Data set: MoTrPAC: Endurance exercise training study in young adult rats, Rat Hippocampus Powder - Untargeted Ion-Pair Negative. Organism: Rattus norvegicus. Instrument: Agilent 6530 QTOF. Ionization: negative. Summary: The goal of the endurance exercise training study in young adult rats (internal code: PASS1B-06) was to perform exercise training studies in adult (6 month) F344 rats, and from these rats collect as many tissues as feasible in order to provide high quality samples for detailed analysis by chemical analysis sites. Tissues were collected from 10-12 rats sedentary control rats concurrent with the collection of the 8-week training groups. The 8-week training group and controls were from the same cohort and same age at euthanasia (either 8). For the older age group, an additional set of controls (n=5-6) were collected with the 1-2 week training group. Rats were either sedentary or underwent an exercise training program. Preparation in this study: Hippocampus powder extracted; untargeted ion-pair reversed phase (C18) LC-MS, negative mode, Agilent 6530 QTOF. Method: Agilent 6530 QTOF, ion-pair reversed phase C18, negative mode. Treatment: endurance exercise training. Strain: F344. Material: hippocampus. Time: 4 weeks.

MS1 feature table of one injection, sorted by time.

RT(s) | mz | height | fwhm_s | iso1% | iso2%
512 | 60.117 | 4.5e3 | 5 | - | -
512 | 59.802 | 3.7e3 | 6 | - | -
512 | 124.246 | 3.6e3 | 5 | - | -
512 | 61.116 | 3.3e3 | 6 | - | -
512 | 61.169 | 3.2e3 | 6 | - | -
512 | 79.268 | 3.2e3 | 5 | - | -
512 | 89.744 | 3.1e3 | 5 | - | -
512 | 59.854 | 3.1e3 | 5 | - | -
512 | 79.328 | 3.1e3 | 4 | - | -
512 | 79.210 | 3.0e3 | 5 | - | -
512 | 80.566 | 2.7e3 | 6 | - | -
512 | 80.507 | 2.6e3 | 6 | - | -
512 | 61.010 | 2.5e3 | 6 | - | -
512 | 100.678 | 2.4e3 | 4 | - | -
512 | 61.221 | 2.3e3 | 8 | - | -
512 | 707.137 | 2.3e3 | 8 | - | -
512 | 89.836 | 2.2e3 | 5 | - | -
512 | 102.238 | 1.9e3 | 4 | - | -
512 | 79.151 | 1.8e3 | 5 | - | -
512 | 80.744 | 1.6e3 | 6 | - | -
512 | 90.816 | 1.6e3 | 5 | - | -
512 | 125.871 | 1.5e3 | 4 | - | -
512 | 125.518 | 1.5e3 | 7 | - | -
512 | 90.768 | 1.5e3 | 5 | - | -
512 | 75.221 | 1.5e3 | 4 | - | -
512 | 1054.200 | 1.5e3 | 6 | - | -
512 | 749.038 | 1.5e3 | 12 | - | -
512 | 628.091 | 1.4e3 | 4 | - | -
512 | 666.103 | 1.4e3 | 10 | - | -
512 | 60.748 | 1.4e3 | 6 | - | -
512 | 1013.163 | 1.1e3 | 8 | - | -
512 | 62.973 | 1.1e3 | 6 | - | -
512 | 124.140 | 1.1e3 | 4 | - | -
513 | 60.038 | 3.9e3 | 5 | - | -
513 | 60.066 | 2.8e3 | 5 | - | -
513 | 100.743 | 2.6e3 | 5 | - | -
513 | 89.651 | 2.2e3 | 6 | - | -
513 | 80.447 | 2.1e3 | 5 | - | -
513 | 78.960 | 2.1e3 | 10 | - | -
513 | 107.578 | 1.7e3 | 5 | - | -
513 | 102.109 | 1.6e3 | 5 | - | -
513 | 60.906 | 1.6e3 | 7 | - | -
513 | 60.195 | 1.6e3 | 4 | - | -
513 | 75.179 | 1.5e3 | 6 | - | -
513 | 61.274 | 1.5e3 | 5 | - | -
513 | 100.614 | 1.5e3 | 4 | - | -
513 | 79.443 | 1.5e3 | 5 | - | -
513 | 61.658 | 1.5e3 | 5 | - | -
513 | 60.788 | 1.4e3 | 4 | - | -
513 | 96.970 | 1.3e3 | 10 | - | -
513 | 319.037 | 1.3e3 | 9 | - | -
513 | 125.941 | 1.1e3 | 5 | - | -
514 | 61.698 | 3.5e3 | 7 | - | -
514 | 63.455 | 3.3e3 | 8 | - | -
514 | 1059.157 | 2.9e3 | 10 | 88 | -
514 | 102.173 | 2.3e3 | 5 | - | -
514 | 91.701 | 2.0e3 | 6 | - | -
514 | 63.617 | 2.0e3 | 7 | - | -
514 | 62.227 | 2.0e3 | 7 | - | -
514 | 61.538 | 1.9e3 | 7 | - | -
514 | 75.137 | 1.9e3 | 5 | - | -
514 | 91.890 | 1.8e3 | 6 | - | -
514 | 60.827 | 1.7e3 | 5 | - | -
514 | 81.871 | 1.6e3 | 6 | - | -
514 | 62.386 | 1.3e3 | 5 | - | -
515 | 1065.171 | 3.7e3 | 11 | 24 | -
515 | 1160.138 | 3.3e3 | 7 | 43 | -
515 | 889.136 | 2.9e3 | 10 | - | -
515 | 61.778 | 2.2e3 | 8 | - | -
515 | 63.536 | 1.9e3 | 8 | - | -
515 | 52.929 | 1.5e3 | 9 | - | -
515 | 63.402 | 1.5e3 | 6 | - | -
515 | 62.494 | 1.5e3 | 6 | - | -
515 | 63.507 | 1.4e3 | 8 | - | -
515 | 127.433 | 1.3e3 | 6 | - | -
515 | 93.769 | 1.2e3 | 7 | - | -
515 | 1077.181 | 1.2e3 | 9 | - | -
515 | 65.724 | 1.1e3 | 8 | - | -
516 | 1096.102 | 4.4e3 | 11 | 45 | 50
516 | 731.078 | 3.4e3 | 12 | 37 | -
516 | 1056.184 | 3.4e3 | 11 | - | -
516 | 899.623 | 2.9e3 | 6 | 54 | -
516 | 797.102 | 2.6e3 | 8 | 36 | -
516 | 1182.123 | 2.5e3 | 8 | 46 | -
516 | 1071.153 | 2.4e3 | 9 | - | -
516 | 1081.641 | 2.4e3 | 11 | 80 | -
516 | 942.113 | 2.1e3 | 4 | - | -
516 | 819.085 | 2.0e3 | 14 | - | -
516 | 896.619 | 2.0e3 | 8 | 77 | -
516 | 466.014 | 1.7e3 | 9 | - | -
516 | 558.065 | 1.5e3 | 9 | - | -
516 | 907.609 | 1.4e3 | 9 | 84 | -
516 | 507.019 | 1.3e3 | 12 | - | -
516 | 1092.131 | 1.2e3 | 5 | - | -
517 | 813.074 | 5.1e3 | 13 | 30 | -
517 | 513.037 | 4.5e3 | 10 | - | -
517 | 606.086 | 3.9e3 | 14 | - | -
517 | 1163.105 | 3.5e3 | 7 | 45 | -
517 | 368.038 | 3.1e3 | 13 | - | -
517 | 1084.646 | 2.6e3 | 11 | - | -
